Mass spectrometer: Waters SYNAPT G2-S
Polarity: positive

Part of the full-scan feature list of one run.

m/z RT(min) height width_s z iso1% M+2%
477.269 9.07 4.2e2 2 - - -
478.268 9.07 3.0e2 3 - - -
393.206 9.08 3.8e2 3 - - -
434.233 9.08 4.8e2 3 - - -
409.220 9.08 3.3e2 1 - - -
148.015 9.08 3.0e2 2 - - -
279.093 9.13 3.2e2 4 1 23 -
423.217 9.14 3.2e2 3 - - -
477.266 9.14 5.7e2 5 1 47 -
434.238 9.14 3.7e2 1 - - -
148.010 9.14 3.3e2 2 - - -
231.636 9.15 5.9e2 7 - - -
432.252 9.15 5.7e2 3 - - -
355.130 9.16 4.7e2 9 - - -
291.136 9.17 3.2e2 4 - - -
449.232 9.18 4.5e2 2 - - -
268.161 9.18 4.3e2 1 - - -
148.011 9.18 5.1e2 1 - - -
393.203 9.19 3.5e2 1 - - -
148.014 9.20 5.1e2 2 - - -
493.257 9.20 3.1e2 3 - - -
434.236 9.21 3.4e2 2 1 32 -
352.197 9.21 5.0e2 7 - - -
448.247 9.22 3.0e2 2 - - -
279.093 9.23 3.5e2 3 - - -
477.267 9.23 4.0e2 3 - - -
434.240 9.24 3.3e2 2 - - -
230.053 9.25 5.6e2 8 - - -
148.012 9.27 5.3e2 2 - - -
165.022 9.27 5.7e2 3 - - -
477.262 9.27 5.8e2 8 - - -
262.162 9.28 3.4e2 6 - - -
346.222 9.28 4.0e2 4 - - -
291.137 9.29 3.0e2 3 - - -
434.232 9.29 4.2e2 7 - - -
408.224 9.29 3.4e2 2 - - -
148.015 9.29 3.1e2 6 - - -
332.208 9.30 4.2e2 5 - - -
255.170 9.30 3.6e2 2 - - -
432.252 9.31 5.7e2 9 - - -
